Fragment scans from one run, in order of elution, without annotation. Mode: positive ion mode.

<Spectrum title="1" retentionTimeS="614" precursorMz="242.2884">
<x>85.0990 90.9774 142.0659 172.9704 175.0365 200.1305 213.9840</x>
<height>0.38 0.42 0.38 0.32 1.00 0.29 0.32</height>
</Spectrum>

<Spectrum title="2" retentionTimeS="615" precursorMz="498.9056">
<x>90.9771 158.9622 167.0619 197.0219 204.9895 210.0787 226.9512 235.9673 236.9931 294.9398 295.9674 332.9765 362.9300 366.9619 433.1903 433.4746 451.9344 457.2739</x>
<height>0.15 0.22 0.05 0.06 0.07 0.05 1.00 0.06 0.05 0.09 0.05 0.05 0.12 0.05 0.05 0.07 0.05 0.05</height>
</Spectrum>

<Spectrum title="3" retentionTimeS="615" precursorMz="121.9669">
<x>84.9469 94.0649 121.9646</x>
<height>0.11 0.08 1.00</height>
</Spectrum>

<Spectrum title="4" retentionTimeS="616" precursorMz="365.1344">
<x>90.9756 137.0606 140.9720 154.1196 156.9440 158.9336 158.9642 162.9895 163.0325 193.0828 207.0578 226.9514 227.9512 228.9485 264.0899 306.1183 363.1816 365.1353</x>
<height>0.80 0.07 0.06 0.05 0.06 0.05 1.00 0.05 0.05 0.12 0.05 0.78 0.05 0.11 0.06 0.05 0.10 0.62</height>
</Spectrum>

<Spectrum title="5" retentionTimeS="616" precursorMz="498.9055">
<x>90.9759 135.0089 152.0752 158.9648 162.9206 185.0707 193.0962 226.9511 233.0848 251.1215 255.1168 294.9355 329.0769 362.9324 429.2916 430.9157 455.1652 496.9964</x>
<height>0.26 0.08 0.07 0.35 0.10 0.09 0.09 1.00 0.10 0.06 0.09 0.10 0.06 0.12 0.06 0.07 0.07 0.10</height>
</Spectrum>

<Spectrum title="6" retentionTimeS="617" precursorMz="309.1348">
<x>86.9844 107.9631 172.9721 173.0746 195.9695 214.0986 239.1265 243.0552 244.0476 270.2541 280.1709 307.1635 307.2204 309.1318</x>
<height>0.06 0.05 0.10 0.09 0.05 0.05 0.05 0.05 0.07 0.06 0.09 0.15 0.06 1.00</height>
</Spectrum>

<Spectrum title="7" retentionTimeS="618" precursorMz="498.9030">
<x>87.0461 90.9745 132.9872 135.0046 158.9618 226.9214 226.9547 227.9539 230.9926 294.9433 329.0439 362.8998 362.9276 428.1650 429.0317 430.9209 464.5620 497.3469</x>
<height>0.07 0.36 0.07 0.07 0.44 0.11 1.00 0.07 0.10 0.09 0.07 0.09 0.22 0.07 0.07 0.07 0.07 0.15</height>
</Spectrum>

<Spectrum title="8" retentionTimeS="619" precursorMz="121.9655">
<x>81.0571 82.0632 121.9653</x>
<height>0.08 0.10 1.00</height>
</Spectrum>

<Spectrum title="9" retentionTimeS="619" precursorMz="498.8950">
<x>90.9764 135.0060 140.0662 158.9642 170.0280 208.9572 212.2326 226.9502 227.9526 295.9011 309.1740 362.9159 370.9502 478.3192 496.3358 496.8416 497.2292 497.2821</x>
<height>0.11 0.06 0.06 0.31 0.06 0.12 0.07 1.00 0.09 0.14 0.08 0.08 0.06 0.06 0.17 0.08 0.18 0.07</height>
</Spectrum>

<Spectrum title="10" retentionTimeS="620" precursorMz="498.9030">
<x>90.9764 103.0710 148.0097 158.9631 184.8888 197.0790 226.9529 227.9548 269.8669 270.9526 294.9286 295.0422 362.9330 363.1126 365.1285 387.0146 431.0104 497.2347</x>
<height>0.21 0.05 0.05 0.30 0.06 0.05 1.00 0.05 0.07 0.06 0.05 0.05 0.05 0.07 0.05 0.07 0.07 0.06</height>
</Spectrum>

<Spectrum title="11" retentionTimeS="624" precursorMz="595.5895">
<x>90.9798 158.9637 165.0266 190.0162 195.9693 226.9491 310.3122 311.2960 368.9499 430.9166 464.1421 486.9752 504.9206 505.9741 530.9905 537.5276 555.0289 593.3859</x>
<height>0.08 0.13 0.09 0.10 0.21 1.00 0.09 0.10 0.25 0.09 0.12 0.12 0.17 0.14 0.09 0.09 0.15 0.11</height>
</Spectrum>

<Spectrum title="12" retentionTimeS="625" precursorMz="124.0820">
<x>83.0592 84.0373 107.0587 122.0824</x>
<height>1.00 0.40 0.33 0.47</height>
</Spectrum>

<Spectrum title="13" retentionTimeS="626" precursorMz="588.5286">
<x>82.9400 90.9780 120.9858 169.0380 216.9064 226.9511 241.9900 275.1977 281.0640 305.1313 351.1336 352.8966 353.1198 415.9281 420.8921 547.0137 579.4868 586.9636</x>
<height>0.58 0.62 0.58 0.73 0.58 1.00 0.81 0.62 0.60 0.56 0.54 0.54 0.62 0.81 0.81 0.69 0.62 0.62</height>
</Spectrum>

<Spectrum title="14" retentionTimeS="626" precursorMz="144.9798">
<x>121.9654 122.9672 123.9629 131.9613 144.9817</x>
<height>1.00 0.06 0.02 0.11 0.36</height>
</Spectrum>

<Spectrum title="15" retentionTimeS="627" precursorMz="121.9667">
<x>80.9392 121.9650</x>
<height>0.14 1.00</height>
</Spectrum>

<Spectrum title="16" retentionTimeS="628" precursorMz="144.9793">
<x>103.9486 121.9658 122.0075 123.9622 129.0324 131.9623 132.9601 133.9638 144.9818</x>
<height>0.01 1.00 0.01 0.02 0.02 0.11 0.01 0.01 0.31</height>
</Spectrum>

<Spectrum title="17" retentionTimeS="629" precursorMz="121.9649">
<x>119.9663 121.9644</x>
<height>0.06 1.00</height>
</Spectrum>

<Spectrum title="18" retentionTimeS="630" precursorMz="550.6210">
<x>93.0265 101.0669 145.0964 170.0324 175.9525 211.9377 243.9562 245.0345 248.9907 265.2554 298.3478 327.1273 398.8930 423.1895 444.8289 453.2572 494.7727 537.6084</x>
<height>0.07 0.08 0.07 0.07 0.08 0.07 0.09 0.08 0.11 0.09 1.00 0.12 0.07 0.09 0.09 0.07 0.07 0.09</height>
</Spectrum>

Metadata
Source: Homo sapiens
MS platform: impact
Preparation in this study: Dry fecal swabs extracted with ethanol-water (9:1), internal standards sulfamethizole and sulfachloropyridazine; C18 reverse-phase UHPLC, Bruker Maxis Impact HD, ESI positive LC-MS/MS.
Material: feces
Extract: ethanol-water (9:1)
Clinical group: healthy
Method: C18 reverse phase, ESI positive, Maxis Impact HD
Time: day 2
Project: Malawi Legume Study
MassIVE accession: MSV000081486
